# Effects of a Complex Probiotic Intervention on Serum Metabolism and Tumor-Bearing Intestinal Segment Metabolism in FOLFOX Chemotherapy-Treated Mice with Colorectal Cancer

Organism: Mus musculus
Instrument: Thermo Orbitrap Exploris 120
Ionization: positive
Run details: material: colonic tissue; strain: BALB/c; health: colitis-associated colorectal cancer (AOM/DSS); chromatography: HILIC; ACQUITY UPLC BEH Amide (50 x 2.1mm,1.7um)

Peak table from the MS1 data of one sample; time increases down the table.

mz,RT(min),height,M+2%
309.181,3.76,4.4e5,-
432.257,3.76,4.3e5,-
336.705,3.76,4.3e5,-
317.083,3.76,4.3e5,-
261.144,3.76,4.0e5,-
408.213,3.76,3.8e5,-
381.079,3.76,3.5e5,-
422.106,3.76,2.9e5,-
302.208,3.76,2.8e5,-
204.097,3.76,2.6e5,-
219.134,3.77,2.2e6,-
198.038,3.77,1.8e6,-
578.305,3.77,1.8e6,-
361.059,3.77,1.5e6,-
215.139,3.77,1.4e6,-
247.140,3.77,1.4e6,-
367.073,3.77,1.2e6,-
290.161,3.77,1.2e6,-
214.059,3.77,1.1e6,-
317.218,3.77,9.8e5,-
203.139,3.77,9.4e5,-
375.260,3.77,9.0e5,-
213.098,3.77,8.7e5,-
242.115,3.77,7.8e5,-
383.041,3.77,7.7e5,-
274.151,3.77,6.1e5,-
389.055,3.77,5.6e5,-
207.998,3.77,5.5e5,-
202.107,3.77,4.9e5,-
212.103,3.77,4.8e5,-
388.255,3.77,4.6e5,-
301.151,3.77,4.3e5,-
402.246,3.77,4.2e5,-
370.197,3.77,4.1e5,-
437.126,3.77,3.9e5,-
169.058,3.77,3.6e5,-
157.061,3.78,6.2e5,-
214.006,3.78,5.7e5,-
372.142,3.78,5.5e5,-
181.085,3.78,5.2e5,-
371.240,3.78,4.8e5,-
278.123,3.78,4.5e5,-
289.186,3.78,4.1e5,-
274.140,3.78,4.0e5,-
444.281,3.78,3.3e5,-
295.132,3.78,3.0e5,-
255.145,3.78,2.8e5,-
234.124,3.79,2.7e6,-
246.181,3.79,2.0e6,-
170.092,3.79,2.0e6,-
284.160,3.79,1.8e6,-
347.044,3.79,1.0e6,-
201.087,3.79,9.1e5,-
246.145,3.79,6.1e5,-
284.135,3.79,5.8e5,-
369.026,3.79,5.5e5,-
264.119,3.79,5.0e5,-
229.154,3.79,3.8e5,-
177.024,3.79,3.2e5,-
353.058,3.79,3.1e5,-
276.144,3.80,2.8e6,-
243.109,3.80,1.2e6,-
249.108,3.80,9.2e5,-
346.172,3.80,9.0e5,-
255.134,3.80,4.9e5,-
328.161,3.80,4.6e5,-
447.725,3.80,4.5e5,-
168.077,3.80,4.4e5,-
186.124,3.80,3.9e5,-
148.097,3.80,3.6e5,-
129.066,3.80,3.1e5,-
221.642,3.80,3.1e5,-
303.141,3.80,2.6e5,-
333.028,3.81,1.2e6,-
288.228,3.81,8.4e5,-
309.145,3.81,7.5e5,-
88.039,3.81,7.4e5,-
289.140,3.81,7.4e5,-
602.308,3.81,7.3e5,-
219.108,3.81,6.9e5,-
208.118,3.81,5.1e5,-
231.134,3.81,4.9e5,-
288.130,3.81,4.9e5,-
116.034,3.81,4.5e5,-
272.124,3.81,4.4e5,-
370.985,3.81,2.9e5,-
343.198,3.81,2.8e5,-
116.070,3.83,1.9e6,-
314.171,3.83,1.9e6,-
376.993,3.83,1.3e6,-
359.007,3.83,1.3e6,-
128.071,3.83,1.2e6,-
193.983,3.83,6.6e5,-
252.073,3.83,6.4e5,-
176.066,3.83,6.0e5,-
260.135,3.83,5.3e5,-
333.213,3.83,4.3e5,-
349.002,3.83,3.8e5,-
246.108,3.83,3.4e5,-
245.124,3.83,3.2e5,-
